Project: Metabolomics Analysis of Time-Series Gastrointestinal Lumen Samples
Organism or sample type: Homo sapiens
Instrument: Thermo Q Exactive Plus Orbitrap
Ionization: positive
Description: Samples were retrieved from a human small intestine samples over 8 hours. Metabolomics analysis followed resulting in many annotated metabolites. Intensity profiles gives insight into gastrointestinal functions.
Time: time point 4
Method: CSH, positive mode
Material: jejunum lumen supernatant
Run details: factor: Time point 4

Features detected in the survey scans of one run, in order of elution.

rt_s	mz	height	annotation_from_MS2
305	413.268	4.6e6
305	149.024	1.3e6	C8H5O3+
307	848.542	9.7e5
309	758.572	6.4e7	C42H81NO8P+
309	141.001	5.4e6
309	184.074	8.7e5
309	717.593	1.4e8
309	739.575	2.7e7	C40H81N2O6P [M+Na]+
309	780.554	6.3e6	C42H80NNaO8P+
309	807.563	2.5e6
309	740.076	2.0e6
309	1456.161	1.8e6
309	179.395	1.4e6
309	760.065	1.2e6
309	1497.140	1.1e6
309	179.400	9.0e5
309	1097.870	8.6e5
310	536.167	2.9e6
314	149.024	1.4e6	C8H5O3+
314	720.557	1.0e6	PC 31:0, C39H78NO8P [M+H]+
318	141.001	5.0e6
318	784.588	3.6e6
318	214.086	2.5e6
318	746.572	1.3e6
320	149.024	1.3e6	C8H5O3+
324	413.268	5.5e6
324	226.952	1.4e6
327	397.384	1.6e6
328	731.609	1.6e6	C41H84N2O6P+
331	540.537	1.1e6	C34H70NO3+
331	795.515	1.1e6
332	149.024	1.8e6	C8H5O3+
332	797.613	9.5e5
333	734.572	3.7e7
333	579.537	3.1e7	C37H71O4+
333	768.578	2.7e7	PG 34:0, C40H79O10P [M+NH4]+
333	751.551	7.2e6
333	773.533	3.9e6
333	796.609	1.9e6
333	756.554	1.6e6
333	1502.095	9.6e5
333	141.001	5.5e6
333	492.442	2.5e6	C31H58NO3+
335	1194.823	2.9e6
335	1222.852	9.5e5
335	760.588	1.4e8	C42H82NO8P [M+H]+
335	190.143	1.5e6
335	190.149	9.9e5
337	783.071	2.3e6
337	782.570	1.5e7
337	141.001	5.3e6
337	850.558	3.0e6
337	771.581	9.2e5
337	1542.150	8.7e5
341	786.604	6.1e6	PC 36:2, C44H84NO8P [M+H]+
344	560.503	2.2e6
344	538.521	1.7e6	Cer 34:1;O2, C34H67NO3 [M+H]+
348	610.187	1.3e6
349	414.271	1.5e6
350	149.024	1.4e6	C8H5O3+
351	141.001	5.0e6
352	776.577	8.9e5
352	587.340	2.3e6
352	762.562	1.1e6
352	720.515	9.1e5
352	692.483	8.0e5
357	537.397	1.3e6
358	226.952	1.4e6
359	413.268	5.2e6
361	701.413	1.5e6
362	685.438	1.2e7
362	141.001	5.7e6
362	574.519	1.9e6
362	722.529	1.4e6
363	607.393	1.3e6
363	753.425	1.0e6
364	663.456	3.0e8
364	680.483	1.6e8
364	750.561	1.5e8
364	764.577	1.5e8
364	708.514	7.1e7
364	1342.932	2.6e7
364	736.545	1.3e7
364	552.537	1.1e7	Cer 35:1;O2, C35H69NO3 [M+H]+
364	778.593	8.6e6
364	1370.963	8.1e6
364	1347.886	6.2e6
364	707.494	4.4e6
364	534.526	4.0e6	Cer 35:1;O2, C35H69NO3 [M+H-H2O]+
364	165.861	3.1e6
364	1413.011	2.4e6
364	327.079	2.4e6
364	1325.905	2.2e6
364	165.865	2.2e6
364	721.510	2.2e6
364	170.117	1.6e6
364	191.141	1.5e6
364	187.637	1.5e6
364	166.112	1.4e6
364	1214.987	1.2e6
364	706.498	1.1e6
364	1427.024	1.1e6
364	170.122	1.1e6
364	187.642	1.0e6
364	191.146	9.8e5
364	166.116	9.3e5
364	149.212	8.8e5
364	149.323	8.4e5
364	663.141	8.2e5
364	694.498	1.8e6
364	1236.968	1.2e6
367	701.412	1.5e6
368	141.001	5.2e6
371	149.024	1.4e6	C8H5O3+
375	214.086	2.3e6
376	788.619	2.8e6	C44H87NO8P+
377	141.001	5.0e6
380	149.024	1.6e6	C8H5O3+
382	436.344	5.6e6	C26H46NO4+
382	550.631	1.5e6
382	764.520	9.9e5
382	720.556	7.9e6	PE 34:0, C39H78NO8P [M+H]+
382	149.024	1.5e6	C8H5O3+
382	742.538	1.4e6
382	141.001	5.2e6
383	684.205	1.0e6
391	141.001	5.3e6
395	429.242	9.0e5
399	149.024	1.4e6	C8H5O3+
399	565.569	9.6e5
400	149.024	1.4e6	C8H5O3+
404	214.086	2.4e6
409	149.024	1.4e6	C8H5O3+
412	787.672	8.0e5
413	149.024	1.5e6	C8H5O3+
414	576.537	1.3e7
414	632.600	2.2e6
414	548.506	4.6e7	C35H66NO3+
414	475.416	3.4e6
414	618.585	1.8e6
414	419.353	1.3e6
414	531.479	1.0e6
416	553.461	6.3e6
416	569.435	3.5e6
416	149.024	1.8e6	C8H5O3+
417	141.001	4.9e6
418	149.024	1.6e6	C8H5O3+
421	617.590	1.4e6
421	622.545	4.3e6
421	758.225	8.1e5
422	149.024	1.6e6	C8H5O3+
426	141.001	5.1e6
428	149.024	1.7e6	C8H5O3+
430	141.001	5.1e6
431	214.086	2.7e6
434	149.024	1.6e6	C8H5O3+
436	141.001	5.4e6
436	214.086	2.9e6
438	149.024	1.7e6	C8H5O3+
440	131.163	9.0e5
445	149.024	1.5e6	C8H5O3+
447	141.001	5.2e6
448	149.024	1.6e6	C8H5O3+
450	149.024	1.6e6	C8H5O3+
451	214.086	3.0e6
455	850.678	9.3e5
456	149.024	1.6e6	C8H5O3+
458	619.530	8.6e5
462	141.001	5.2e6
464	647.461	4.2e6
464	149.024	1.6e6	C8H5O3+
466	644.598	9.1e5
466	149.024	1.8e6	C8H5O3+
468	141.001	5.1e6
470	369.353	9.4e5	C27H45+
471	619.508	1.6e6
471	139.123	8.0e5	C8H15N2+
473	214.086	2.8e6
475	141.001	5.4e6
477	149.024	1.8e6	C8H5O3+
477	135.102	8.3e5
485	131.163	8.2e5
489	141.001	5.3e6
491	878.709	8.4e5
493	149.024	1.9e6	C8H5O3+
502	149.024	1.8e6	C8H5O3+
504	141.001	5.3e6
507	214.086	2.9e6
513	141.001	5.2e6
514	214.086	2.8e6
514	149.024	1.6e6	C8H5O3+
521	149.024	2.0e6	C8H5O3+
545	149.024	1.9e6	C8H5O3+
546	214.086	2.7e6
552	149.024	1.9e6	C8H5O3+
553	141.001	5.4e6
553	214.086	2.8e6
556	149.024	2.0e6	C8H5O3+
560	141.001	5.5e6
567	149.024	2.1e6	C8H5O3+
567	429.242	1.2e6
575	776.682	1.9e6
575	771.726	1.3e6
577	149.024	1.9e6	C8H5O3+
577	214.086	2.3e6
581	413.268	9.8e6
581	149.024	2.1e6	C8H5O3+
586	214.086	2.8e6
588	141.001	5.4e6
592	214.086	3.0e6
593	149.024	2.0e6	C8H5O3+
598	141.001	5.5e6
600	149.024	1.9e6	C8H5O3+
609	149.024	2.3e6	C8H5O3+
609	139.123	8.1e5	C8H15N2+
610	131.163	1.0e6
616	149.024	2.3e6	C8H5O3+
622	141.001	5.6e6
626	131.163	9.3e5
627	149.024	2.2e6	C8H5O3+
628	131.163	1.1e6
629	141.001	5.2e6
629	131.163	1.1e6
629	214.034	8.0e5
633	131.163	1.1e6
635	778.643	1.1e6
640	141.001	5.6e6
643	777.640	1.8e6
643	772.685	1.2e6
647	141.001	5.4e6
649	131.163	1.2e6
651	149.024	2.4e6	C8H5O3+
658	141.001	5.6e6
659	149.024	2.4e6	C8H5O3+
667	131.163	1.2e6
667	149.024	2.3e6	C8H5O3+
668	939.915	1.8e6
668	890.766	1.0e6
669	869.837	6.2e6
669	874.792	5.5e6
669	897.868	1.3e6
669	953.931	1.2e6
671	141.001	5.8e6
680	131.163	1.2e6
681	139.123	8.3e5	C8H15N2+
684	214.032	8.0e5
688	722.684	9.0e5
688	149.024	2.8e6	C8H5O3+
688	367.337	1.5e6
688	131.163	1.2e6
688	728.643	9.1e5
689	131.163	1.0e6
690	727.639	1.6e6
690	214.149	8.3e5
698	414.271	2.8e6
698	430.915	1.2e6
700	226.952	2.7e6
701	362.928	1.1e6
705	141.001	6.0e6
705	435.323	9.1e5
706	149.024	3.2e6	C8H5O3+
708	149.024	4.5e6	C8H5O3+
709	729.654	1.1e7
710	1436.316	3.2e6
710	1414.338	1.2e6
710	135.117	1.2e6
710	369.353	3.4e8	C27H45+
710	724.699	1.4e8	CE 22:1, C49H86O2 [M+NH4]+
710	391.286	3.3e7
710	1431.364	2.7e7
710	149.024	6.6e6	C8H5O3+
710	1076.019	4.6e6
710	752.731	4.1e6
710	161.133	2.5e6	C12H17+
710	243.212	2.0e6	C18H27+
710	147.117	1.9e6
710	175.149	1.7e6
710	181.171	1.5e6
710	794.778	1.5e6
710	257.227	1.1e6
710	808.793	1.1e6
710	159.149	1.1e6
710	159.037	1.0e6
710	181.176	9.1e5
710	219.211	9.1e5
710	149.133	8.3e5
710	203.180	8.2e5
714	214.033	8.8e5
715	413.268	6.8e6
715	436.344	5.0e6
717	141.001	6.0e6
717	437.347	1.3e6
717	414.271	2.1e6
719	435.323	9.1e5
720	139.123	8.9e5	C8H15N2+
724	149.024	4.4e6	C8H5O3+
726	214.148	8.2e5
730	214.100	1.4e6
731	125.108	8.6e5	C7H13N2+
732	296.260	1.3e6	C18H34NO2+
734	214.146	8.3e5
739	141.001	6.3e6
740	492.406	1.6e7
740	149.024	5.6e6	C8H5O3+
740	280.265	1.4e6	C18H34NO+
740	338.343	9.3e5
740	478.391	2.3e7	C29H52NO4+
742	214.032	9.1e5
743	369.353	2.2e7	C27H45+
743	1045.009	8.8e6
743	1115.088	2.8e6
743	1049.964	2.7e6
743	1129.104	2.1e6
743	1027.982	1.6e6
743	659.636	1.5e6
746	141.001	6.3e6
746	139.123	1.1e6	C8H15N2+
747	149.024	4.9e6	C8H5O3+
747	214.081	1.5e6
749	159.012	2.7e6
751	214.148	8.7e5
752	125.108	8.7e5
752	464.375	2.1e6
752	420.886	8.4e5
752	228.106	1.7e6
752	480.397	1.3e6
753	149.024	5.1e6	C8H5O3+
753	282.280	2.0e6	FA 18:1 amide, C18H35NO [M+H]+
753	216.923	1.1e6
753	141.001	6.3e6
758	141.001	5.9e6
759	225.210	1.2e6
760	139.123	1.2e6	C8H15N2+
760	125.108	9.2e5	C7H13N2+
761	130.160	2.5e7	C8H20N+
762	226.952	5.9e6
762	430.915	3.7e6
762	498.903	2.8e6
762	362.928	2.7e6
762	702.866	2.6e6
762	634.879	2.4e6
762	566.891	2.2e6
762	838.842	2.1e6
762	770.854	2.0e6
762	906.830	1.5e6
762	974.818	1.2e6
762	158.965	9.8e5
762	1042.806	9.6e5
762	294.940	8.1e5
763	186.059	1.2e7
763	236.073	1.9e6
763	300.146	9.8e5
763	242.122	9.1e5
765	540.891	8.1e5
765	141.001	5.0e6
